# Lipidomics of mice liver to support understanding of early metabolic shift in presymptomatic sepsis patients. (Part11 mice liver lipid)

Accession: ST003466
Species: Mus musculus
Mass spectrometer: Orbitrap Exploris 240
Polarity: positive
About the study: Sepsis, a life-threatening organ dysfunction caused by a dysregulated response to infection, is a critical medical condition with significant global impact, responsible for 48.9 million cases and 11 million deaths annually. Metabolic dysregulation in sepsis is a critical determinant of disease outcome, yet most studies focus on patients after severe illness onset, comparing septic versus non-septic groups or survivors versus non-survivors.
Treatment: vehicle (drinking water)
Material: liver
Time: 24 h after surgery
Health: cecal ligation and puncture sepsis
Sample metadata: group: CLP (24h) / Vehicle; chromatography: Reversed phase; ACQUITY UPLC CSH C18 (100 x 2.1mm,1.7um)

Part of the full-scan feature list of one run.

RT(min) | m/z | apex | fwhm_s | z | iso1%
7.48 | 794.567 | 9.8e5 | 3 | - | -
7.49 | 577.519 | 1.5e6 | 5 | - | -
7.63 | 742.199 | 1.8e6 | 6 | - | -
7.63 | 743.196 | 1.7e6 | 5 | - | -
7.65 | 812.039 | 1.8e6 | 5 | - | -
7.66 | 910.511 | 1.0e6 | 5 | - | -
7.67 | 732.555 | 7.0e5 | 4 | - | -
7.69 | 1183.328 | 1.8e6 | 7 | - | -
7.69 | 1195.837 | 9.1e5 | 8 | 1 | 65
7.69 | 942.528 | 9.1e5 | 4 | - | -
7.69 | 1162.348 | 8.2e5 | 4 | - | -
7.70 | 791.055 | 8.8e5 | 7 | - | -
7.70 | 768.552 | 8.5e5 | 3 | - | -
7.70 | 846.539 | 6.2e5 | 6 | - | -
7.70 | 805.554 | 5.9e5 | 6 | - | -
7.71 | 793.556 | 1.1e6 | 6 | - | -
7.74 | 482.406 | 2.9e5 | 3 | - | -
7.75 | 794.062 | 1.1e6 | 7 | - | -
7.75 | 816.591 | 1.0e6 | 10 | - | -
7.75 | 940.545 | 6.4e5 | 5 | - | -
7.75 | 968.541 | 5.9e5 | 3 | - | -
7.75 | 831.567 | 5.6e5 | 8 | - | -
7.76 | 842.567 | 1.5e6 | 10 | 1 | 60
7.76 | 360.363 | 5.7e5 | 76 | - | -
7.76 | 718.597 | 5.2e5 | 6 | - | -
7.77 | 824.547 | 1.7e6 | 12 | 1 | 40
7.77 | 704.229 | 9.9e5 | 5 | - | -
7.77 | 557.457 | 9.5e5 | 12 | - | -
7.77 | 803.555 | 7.7e5 | 9 | - | -
7.77 | 864.524 | 5.9e5 | 7 | - | -
7.77 | 1498.085 | 5.3e5 | 9 | - | -
7.78 | 795.572 | 1.4e6 | 10 | 1 | 40
7.78 | 874.557 | 9.0e5 | 11 | 1 | 64
7.78 | 788.545 | 8.9e5 | 9 | 1 | 58
7.79 | 717.588 | 1.2e6 | 9 | - | -
7.79 | 789.597 | 6.7e5 | 8 | - | -
7.79 | 411.770 | 5.9e5 | 11 | - | -
7.81 | 1187.868 | 5.9e5 | 5 | - | -
7.81 | 412.271 | 5.3e5 | 5 | - | -
7.81 | 742.572 | 5.2e5 | 9 | - | -
7.82 | 816.551 | 1.7e6 | 7 | 1 | 57
7.82 | 807.067 | 1.3e6 | 9 | - | -
7.82 | 804.061 | 9.7e5 | 9 | - | -
7.82 | 1162.775 | 7.8e5 | 6 | - | -
7.82 | 806.618 | 5.7e5 | 5 | - | -
7.82 | 858.544 | 5.6e5 | 7 | - | -
7.83 | 782.030 | 1.6e6 | 7 | - | -
7.83 | 868.539 | 1.4e6 | 13 | 1 | 35
7.83 | 796.078 | 1.1e6 | 9 | - | -
7.83 | 599.504 | 8.7e5 | 5 | 1 | 51
7.83 | 1173.315 | 5.2e5 | 9 | 2 | 87
7.84 | 813.609 | 1.7e6 | 7 | 1 | 40
7.84 | 1151.789 | 7.7e5 | 5 | - | -
7.84 | 759.999 | 6.4e5 | 7 | - | -
7.84 | 891.545 | 5.1e5 | 6 | - | -
7.84 | 821.550 | 3.8e5 | 3 | - | -
7.85 | 794.567 | 5.9e5 | 14 | - | -
7.85 | 782.532 | 5.7e5 | 3 | - | -
7.86 | 778.473 | 1.6e6 | 9 | 1 | 39
7.86 | 297.083 | 2.8e5 | 5 | - | -
7.88 | 824.472 | 6.8e5 | 9 | 1 | 69
7.88 | 940.543 | 6.5e5 | 6 | 1 | 51
7.88 | 864.527 | 5.6e5 | 5 | - | -
7.88 | 842.635 | 3.8e5 | 6 | - | -
7.89 | 846.599 | 1.5e6 | 13 | 1 | 54
7.89 | 848.543 | 2.3e5 | 5 | - | -
7.91 | 741.571 | 2.1e5 | 3 | - | -
7.91 | 424.363 | 2.0e5 | 3 | - | -
7.93 | 860.615 | 6.0e5 | 12 | 1 | 68
7.94 | 236.168 | 3.3e5 | 38 | - | -
7.94 | 814.573 | 3.0e5 | 9 | - | -
7.94 | 440.358 | 2.1e5 | 14 | - | -
7.94 | 540.446 | 1.7e5 | 7 | - | -
7.95 | 629.195 | 2.2e5 | 9 | - | -
7.95 | 258.098 | 1.9e5 | 6 | - | -
7.95 | 499.314 | 1.8e5 | 5 | - | -
7.96 | 468.389 | 2.8e5 | 7 | - | -
7.97 | 744.259 | 1.7e5 | 5 | - | -
7.98 | 965.296 | 9.3e5 | 9 | - | -
7.98 | 890.232 | 8.5e5 | 7 | - | -
7.98 | 285.010 | 4.0e5 | 9 | - | -
7.98 | 556.443 | 2.0e5 | 6 | - | -
7.99 | 945.199 | 1.6e6 | 8 | 1 | 67
7.99 | 938.286 | 6.4e5 | 9 | 1 | 87
7.99 | 794.598 | 6.0e5 | 9 | - | -
7.99 | 223.064 | 4.1e5 | 7 | - | -
7.99 | 986.329 | 3.5e5 | 9 | - | -
7.99 | 282.905 | 3.0e5 | 10 | - | -
7.99 | 654.126 | 3.0e5 | 7 | - | -
7.99 | 862.621 | 2.2e5 | 6 | - | -
7.99 | 231.820 | 1.8e5 | 5 | - | -
8.00 | 925.148 | 1.3e6 | 8 | 1 | 85
8.00 | 744.553 | 8.1e5 | 10 | 1 | 72
8.00 | 299.062 | 7.9e5 | 7 | - | -
8.00 | 268.978 | 4.4e5 | 8 | - | -
8.00 | 231.071 | 3.2e5 | 8 | - | -
8.00 | 360.029 | 3.1e5 | 5 | - | -
8.00 | 703.216 | 2.7e5 | 8 | - | -
8.00 | 227.449 | 2.6e5 | 13 | - | -
8.00 | 227.022 | 2.2e5 | 5 | - | -
8.00 | 231.064 | 2.2e5 | 7 | - | -
8.00 | 231.315 | 1.5e5 | 4 | - | -
8.01 | 853.250 | 1.2e6 | 4 | - | -
8.01 | 951.283 | 8.6e5 | 8 | - | -
8.01 | 815.215 | 8.3e5 | 7 | 1 | 72
8.01 | 355.070 | 7.4e5 | 7 | - | -
8.01 | 878.283 | 6.2e5 | 7 | 1 | 66
8.01 | 744.176 | 5.1e5 | 9 | - | -
8.01 | 653.125 | 4.0e5 | 8 | - | -
8.01 | 834.224 | 3.9e5 | 8 | - | -
8.01 | 445.120 | 3.4e5 | 10 | - | -
8.01 | 356.070 | 3.1e5 | 5 | - | -
8.01 | 909.245 | 2.6e5 | 5 | - | -
8.01 | 231.570 | 2.4e5 | 8 | - | -
8.01 | 361.025 | 2.2e5 | 4 | - | -
8.02 | 891.230 | 9.0e5 | 7 | 1 | 77
8.02 | 359.028 | 7.2e5 | 7 | - | -
8.02 | 745.175 | 5.2e5 | 7 | - | -
8.02 | 308.026 | 3.4e5 | 4 | - | -
8.02 | 760.202 | 3.1e5 | 9 | - | -
8.02 | 228.105 | 2.7e5 | 19 | - | -
8.02 | 429.089 | 2.5e5 | 7 | - | -
8.02 | 231.321 | 2.5e5 | 7 | - | -
8.02 | 396.331 | 1.9e5 | 6 | - | -
8.04 | 889.231 | 1.3e6 | 7 | - | -
8.04 | 925.174 | 8.3e5 | 9 | 1 | 81
8.04 | 958.298 | 7.9e5 | 7 | 1 | 30
8.04 | 778.537 | 7.2e5 | 10 | 1 | 54
8.04 | 371.240 | 7.1e5 | 37 | - | -
8.04 | 371.101 | 5.9e5 | 24 | - | -
8.04 | 872.472 | 5.8e5 | 9 | 1 | 60
8.04 | 840.629 | 4.0e5 | 9 | - | -
8.04 | 482.405 | 3.1e5 | 65 | - | -
8.04 | 274.274 | 2.7e5 | 14 | - | -
8.04 | 797.536 | 2.6e5 | 14 | - | -
8.05 | 743.175 | 9.5e5 | 9 | - | -
8.05 | 810.501 | 6.4e5 | 14 | - | -
8.05 | 833.225 | 4.7e5 | 7 | - | -
8.05 | 940.285 | 4.7e5 | 8 | 1 | 51
8.05 | 835.224 | 2.6e5 | 9 | - | -
8.05 | 934.441 | 2.5e5 | 8 | - | -
8.05 | 898.557 | 2.3e5 | 6 | - | -
8.05 | 786.014 | 2.1e5 | 6 | - | -
8.05 | 625.517 | 2.0e5 | 3 | - | -
8.06 | 850.489 | 6.7e5 | 10 | 1 | 57
8.06 | 225.043 | 3.3e5 | 9 | - | -
8.06 | 629.551 | 2.9e5 | 7 | - | -
8.06 | 603.534 | 2.2e5 | 8 | - | -
8.07 | 804.488 | 9.5e5 | 12 | 1 | 47
8.07 | 819.570 | 3.3e5 | 8 | - | -
8.07 | 424.364 | 2.1e5 | 14 | - | -
8.07 | 1024.619 | 1.9e5 | 5 | - | -
8.08 | 906.606 | 1.4e6 | 9 | 1 | 57
8.08 | 846.541 | 1.1e6 | 12 | 1 | 55
8.08 | 889.579 | 3.6e5 | 7 | - | -
8.08 | 816.591 | 3.0e5 | 5 | - | -
8.08 | 239.149 | 2.2e5 | 16 | - | -
8.09 | 692.559 | 2.5e5 | 8 | - | -
8.09 | 776.557 | 1.8e5 | 4 | - | -
8.10 | 894.276 | 1.1e6 | 8 | - | -
8.10 | 896.274 | 7.4e5 | 9 | - | -
8.10 | 839.627 | 7.0e5 | 12 | - | -
8.10 | 300.145 | 4.8e5 | 74 | - | -
8.10 | 995.604 | 4.7e5 | 9 | 1 | 98
8.10 | 856.583 | 3.2e5 | 7 | - | -
8.10 | 811.506 | 2.9e5 | 14 | - | -
8.10 | 452.395 | 2.3e5 | 18 | - | -
8.10 | 382.316 | 1.6e5 | 3 | - | -
8.11 | 836.607 | 6.9e5 | 10 | 1 | 42
8.11 | 791.574 | 6.8e5 | 7 | - | -
8.11 | 628.194 | 3.4e5 | 43 | - | -
8.11 | 898.272 | 2.4e5 | 8 | - | -
8.11 | 890.585 | 2.0e5 | 5 | - | -
8.11 | 747.156 | 1.7e5 | 5 | - | -
8.12 | 883.261 | 1.0e6 | 10 | 1 | 52
8.12 | 873.160 | 6.6e5 | 7 | 1 | 58
8.12 | 912.293 | 5.3e5 | 8 | 1 | 41
8.12 | 512.416 | 2.0e5 | 49 | - | -
8.12 | 828.551 | 1.7e5 | 11 | - | -
8.13 | 1482.053 | 1.3e6 | 6 | 1 | 108
8.13 | 817.191 | 9.6e5 | 7 | 1 | 68
8.13 | 895.276 | 8.8e5 | 9 | - | -
8.13 | 857.185 | 6.0e5 | 10 | - | -
8.14 | 858.185 | 7.1e5 | 9 | 1 | 70
8.14 | 735.497 | 4.0e5 | 7 | 2 | 78
8.14 | 840.587 | 3.6e5 | 7 | 1 | 55
8.14 | 558.422 | 2.5e5 | 8 | - | -
8.14 | 647.455 | 1.7e5 | 4 | - | -
8.16 | 822.458 | 6.1e5 | 12 | - | -
8.16 | 575.504 | 4.4e5 | 8 | 1 | 47
8.16 | 897.275 | 4.0e5 | 9 | - | -
8.16 | 702.213 | 4.0e5 | 12 | 1 | 63
8.16 | 1454.020 | 3.7e5 | 7 | 1 | 89
8.16 | 891.545 | 3.6e5 | 10 | - | -
8.16 | 1469.130 | 3.4e5 | 5 | 1 | 81
8.16 | 807.068 | 2.9e5 | 5 | - | -
8.16 | 825.547 | 2.6e5 | 7 | - | -
8.16 | 570.457 | 2.6e5 | 11 | - | -
8.16 | 600.498 | 2.6e5 | 7 | - | -
8.16 | 656.563 | 2.5e5 | 8 | - | -
8.16 | 412.272 | 2.1e5 | 11 | - | -
8.16 | 426.343 | 2.0e5 | 11 | - | -
8.17 | 848.553 | 6.0e5 | 10 | 1 | 55
8.17 | 820.616 | 4.9e5 | 7 | - | -
8.17 | 438.379 | 3.3e5 | 33 | - | -
8.17 | 745.153 | 3.0e5 | 6 | - | -
8.17 | 596.224 | 2.9e5 | 15 | 1 | 54
8.17 | 468.389 | 2.4e5 | 51 | - | -
8.17 | 344.228 | 2.0e5 | 7 | - | -
8.18 | 754.475 | 9.7e5 | 8 | 1 | 44
8.18 | 789.610 | 8.9e5 | 8 | 1 | 40
8.18 | 800.473 | 8.8e5 | 8 | 1 | 47
8.18 | 788.557 | 6.1e5 | 8 | 1 | 53
8.18 | 868.538 | 4.6e5 | 12 | 1 | 51
8.18 | 730.540 | 4.2e5 | 11 | - | -
8.18 | 823.604 | 4.1e5 | 5 | - | -
8.18 | 731.541 | 3.4e5 | 9 | - | -
8.18 | 761.490 | 2.9e5 | 8 | - | -
8.18 | 411.770 | 2.4e5 | 8 | - | -
8.18 | 1138.775 | 2.4e5 | 4 | - | -
8.18 | 771.574 | 1.8e5 | 11 | - | -
8.18 | 805.556 | 1.7e5 | 6 | - | -
8.18 | 225.132 | 1.6e5 | 45 | - | -
8.19 | 792.551 | 1.4e6 | 8 | 1 | 62
8.19 | 791.538 | 4.8e5 | 9 | - | -
8.19 | 874.558 | 4.5e5 | 9 | 1 | 78
8.19 | 826.598 | 4.0e5 | 8 | 1 | 70
8.19 | 864.526 | 3.5e5 | 9 | - | -
8.19 | 770.031 | 3.2e5 | 7 | - | -
8.19 | 331.248 | 2.2e5 | 21 | - | -
8.19 | 884.429 | 2.1e5 | 7 | - | -
8.19 | 1165.138 | 2.1e5 | 6 | - | -
8.20 | 413.802 | 3.3e5 | 12 | - | -
8.20 | 823.463 | 2.7e5 | 10 | - | -
8.20 | 736.501 | 2.7e5 | 7 | - | -
8.20 | 942.544 | 2.5e5 | 8 | - | -
8.20 | 749.576 | 2.3e5 | 9 | - | -
8.20 | 387.214 | 2.0e5 | 10 | - | -
8.20 | 890.444 | 1.7e5 | 5 | - | -
8.21 | 760.487 | 7.2e5 | 9 | - | -
8.21 | 786.494 | 2.7e5 | 7 | - | -
8.21 | 1464.044 | 2.4e5 | 6 | 1 | 113
8.21 | 388.254 | 2.2e5 | 28 | - | -
8.21 | 258.098 | 2.0e5 | 51 | - | -
8.22 | 770.570 | 3.9e5 | 10 | - | -
8.22 | 842.639 | 1.9e5 | 6 | - | -
8.22 | 630.194 | 1.8e5 | 11 | - | -
8.23 | 968.541 | 3.4e5 | 8 | - | -
8.23 | 741.193 | 3.3e5 | 9 | - | -
8.23 | 941.548 | 2.0e5 | 9 | - | -
8.23 | 396.332 | 1.8e5 | 4 | - | -
8.23 | 819.282 | 1.8e5 | 7 | - | -
8.24 | 776.233 | 1.1e6 | 10 | 1 | 78
8.24 | 770.508 | 3.7e5 | 9 | 1 | 62
8.25 | 804.264 | 4.8e5 | 9 | 1 | 58
8.27 | 818.277 | 2.1e5 | 13 | - | -
8.28 | 742.197 | 2.6e5 | 7 | - | -
8.29 | 546.486 | 1.1e6 | 10 | 1 | 33
8.29 | 506.493 | 9.7e5 | 9 | 1 | 33
8.29 | 910.218 | 3.5e5 | 8 | 1 | 81
8.29 | 562.459 | 3.3e5 | 9 | 1 | 35
8.30 | 524.504 | 1.3e6 | 9 | 1 | 42
8.30 | 918.608 | 2.1e5 | 8 | 1 | 54
8.31 | 700.234 | 7.1e5 | 9 | 1 | 68
8.32 | 597.593 | 4.2e5 | 9 | 1 | 47
8.37 | 838.561 | 1.7e5 | 9 | 1 | 56
8.38 | 861.619 | 1.9e5 | 9 | - | -
8.39 | 814.563 | 3.0e5 | 9 | 1 | 40
8.40 | 800.520 | 2.4e5 | 9 | 1 | 54
8.40 | 661.480 | 2.0e5 | 8 | 1 | 44
8.40 | 677.454 | 2.0e5 | 8 | 1 | 50
8.40 | 394.317 | 1.6e5 | 19 | - | -
8.41 | 792.553 | 1.0e6 | 9 | - | -
8.41 | 818.566 | 1.0e6 | 7 | 1 | 53
8.41 | 794.563 | 6.3e5 | 8 | - | -
8.41 | 786.503 | 5.0e5 | 10 | - | -
8.41 | 1484.070 | 3.0e5 | 6 | 1 | 74
8.41 | 834.543 | 2.6e5 | 6 | 1 | 49
8.41 | 627.438 | 2.5e5 | 7 | 1 | 36
8.41 | 611.465 | 2.4e5 | 8 | 1 | 62
8.41 | 849.474 | 2.1e5 | 10 | 1 | 41
8.41 | 656.525 | 1.6e5 | 8 | 1 | 40
8.42 | 780.490 | 3.6e5 | 9 | 1 | 45
8.42 | 606.510 | 1.8e5 | 7 | 1 | 39
8.43 | 815.628 | 3.2e5 | 7 | 1 | 44
8.43 | 718.574 | 2.8e5 | 10 | 1 | 41
8.43 | 852.611 | 2.6e5 | 8 | - | -
8.44 | 833.586 | 7.4e5 | 7 | - | -
8.44 | 826.490 | 4.7e5 | 10 | 1 | 53
8.44 | 638.270 | 4.4e5 | 8 | 1 | 64
8.44 | 426.809 | 3.3e5 | 8 | 2 | 54
8.44 | 795.569 | 2.8e5 | 8 | - | -
8.44 | 848.556 | 2.5e5 | 6 | 1 | 44
8.44 | 856.583 | 1.6e5 | 8 | - | -
8.45 | 848.472 | 4.0e5 | 11 | - | -
8.45 | 787.506 | 2.1e5 | 11 | - | -
8.45 | 702.212 | 1.7e5 | 9 | - | -
8.49 | 774.544 | 1.2e6 | 11 | 1 | 57
8.49 | 283.206 | 8.1e5 | 13 | 1 | 24
8.49 | 598.522 | 1.8e5 | 7 | 1 | 52
8.50 | 584.504 | 5.5e5 | 7 | 1 | 44
8.50 | 577.401 | 1.9e5 | 7 | 1 | 42
8.50 | 590.478 | 1.8e5 | 11 | 1 | 52
8.51 | 822.601 | 9.8e5 | 13 | 1 | 59
8.51 | 612.535 | 7.6e5 | 8 | 1 | 45
8.51 | 561.429 | 1.8e5 | 8 | 1 | 41
8.51 | 596.169 | 1.8e5 | 7 | - | -
8.53 | 282.905 | 2.9e5 | 41 | - | -
8.58 | 742.575 | 3.3e5 | 10 | - | -
8.59 | 214.918 | 2.3e5 | 41 | - | -
8.60 | 288.922 | 2.4e5 | 40 | - | -
8.60 | 779.615 | 2.0e5 | 8 | 1 | 44
8.61 | 350.892 | 2.1e5 | 38 | - | -
8.61 | 564.454 | 1.7e5 | 10 | 1 | 44
8.62 | 743.578 | 2.0e5 | 12 | - | -
8.63 | 750.544 | 3.4e5 | 11 | - | -
8.63 | 982.185 | 2.7e5 | 10 | 1 | 92
8.64 | 954.154 | 4.5e5 | 10 | 1 | 85
8.64 | 788.520 | 4.1e5 | 12 | 1 | 47
8.66 | 700.235 | 5.6e5 | 15 | 1 | 60
8.66 | 1010.216 | 1.9e5 | 10 | 1 | 101
8.68 | 754.539 | 3.5e5 | 10 | 1 | 51
8.68 | 751.547 | 1.9e5 | 10 | 1 | 46
8.72 | 711.567 | 2.1e5 | 9 | 1 | 44
8.75 | 794.566 | 6.3e5 | 16 | 1 | 52
8.75 | 856.537 | 1.7e5 | 9 | - | -
8.82 | 906.606 | 1.6e5 | 8 | - | -
8.85 | 796.618 | 5.1e5 | 11 | - | -
8.87 | 581.454 | 8.2e5 | 7 | 1 | 47
8.87 | 523.451 | 3.2e5 | 11 | - | -
8.88 | 637.480 | 4.3e5 | 5 | 1 | 43
8.88 | 653.454 | 3.8e5 | 4 | - | -
8.88 | 597.428 | 3.2e5 | 6 | 1 | 30
8.88 | 660.556 | 2.6e5 | 4 | 1 | 40
8.88 | 1133.204 | 2.1e5 | 4 | 1 | 90
8.88 | 711.495 | 1.9e5 | 6 | 1 | 49
8.89 | 1105.170 | 6.3e5 | 11 | - | -
8.89 | 886.632 | 1.9e5 | 3 | - | -
8.89 | 1132.201 | 1.8e5 | 5 | - | -
8.90 | 632.525 | 5.8e5 | 7 | - | -
8.91 | 941.558 | 9.1e5 | 13 | - | -
8.91 | 1106.171 | 7.9e5 | 7 | - | -
8.91 | 915.546 | 4.3e5 | 2 | - | -
8.91 | 848.556 | 3.2e5 | 3 | - | -
8.92 | 753.587 | 5.0e5 | 3 | - | -
8.92 | 1019.560 | 3.8e5 | 5 | - | -
8.94 | 832.582 | 1.2e6 | 7 | 1 | 58
8.94 | 925.576 | 1.1e6 | 12 | - | -
8.94 | 1104.169 | 7.9e5 | 11 | - | -
8.94 | 746.508 | 6.4e5 | 9 | - | -
8.94 | 892.652 | 5.6e5 | 5 | 1 | 87
8.94 | 922.573 | 3.8e5 | 3 | - | -
8.95 | 875.563 | 9.7e5 | 10 | - | -
8.95 | 1271.876 | 9.7e5 | 9 | - | -
8.96 | 834.437 | 1.3e6 | 5 | - | -
8.96 | 1304.866 | 1.0e6 | 9 | - | -
8.96 | 208.898 | 5.3e5 | 9 | - | -
8.96 | 526.432 | 3.8e5 | 4 | - | -
8.97 | 808.584 | 1.4e6 | 10 | - | -
8.97 | 887.569 | 1.3e6 | 8 | 1 | 55
8.97 | 208.647 | 1.0e6 | 9 | - | -
8.97 | 1313.352 | 9.3e5 | 8 | - | -
8.97 | 914.542 | 8.1e5 | 8 | - | -
8.97 | 813.609 | 7.6e5 | 9 | - | -
8.97 | 855.080 | 6.8e5 | 9 | - | -
8.97 | 227.451 | 5.6e5 | 8 | - | -
8.97 | 437.781 | 4.0e5 | 6 | - | -
8.98 | 203.086 | 1.9e6 | 9 | - | -
8.98 | 1273.378 | 1.4e6 | 7 | 2 | 98
8.98 | 990.562 | 1.2e6 | 14 | 1 | 64
8.98 | 820.622 | 1.0e6 | 10 | 1 | 63
8.98 | 955.552 | 7.2e5 | 7 | - | -
8.98 | 1272.377 | 7.1e5 | 9 | - | -
8.99 | 436.778 | 1.9e6 | 10 | 2 | 66
8.99 | 993.572 | 1.3e6 | 8 | - | -
8.99 | 1336.351 | 8.1e5 | 7 | - | -
8.99 | 1320.870 | 7.3e5 | 8 | 2 | 137
8.99 | 908.694 | 5.1e5 | 9 | - | -
8.99 | 1338.859 | 4.7e5 | 9 | - | -
8.99 | 208.775 | 4.4e5 | 9 | - | -
9.00 | 924.572 | 2.0e6 | 13 | - | -
9.00 | 846.594 | 1.8e6 | 8 | - | -
9.00 | 1297.879 | 1.7e6 | 9 | - | -
9.00 | 208.654 | 1.5e6 | 10 | 2 | 23
9.00 | 1270.370 | 1.3e6 | 6 | 2 | 164
9.00 | 888.070 | 1.3e6 | 9 | - | -
9.00 | 986.538 | 1.0e6 | 13 | - | -
9.00 | 1274.885 | 1.0e6 | 5 | - | -
9.00 | 208.904 | 8.7e5 | 10 | - | -
9.00 | 1305.871 | 5.9e5 | 7 | - | -
9.01 | 854.578 | 1.9e6 | 9 | - | -
9.01 | 1296.374 | 1.5e6 | 9 | - | -
9.01 | 1298.380 | 9.6e5 | 9 | - | -
9.01 | 1305.368 | 7.5e5 | 9 | - | -
9.01 | 858.088 | 6.2e5 | 12 | - | -
9.01 | 809.586 | 5.4e5 | 6 | - | -
9.01 | 950.567 | 5.2e5 | 7 | - | -
9.02 | 1272.879 | 1.2e6 | 8 | - | -
9.02 | 927.252 | 7.3e5 | 4 | - | -
9.02 | 1045.205 | 6.3e5 | 9 | - | -
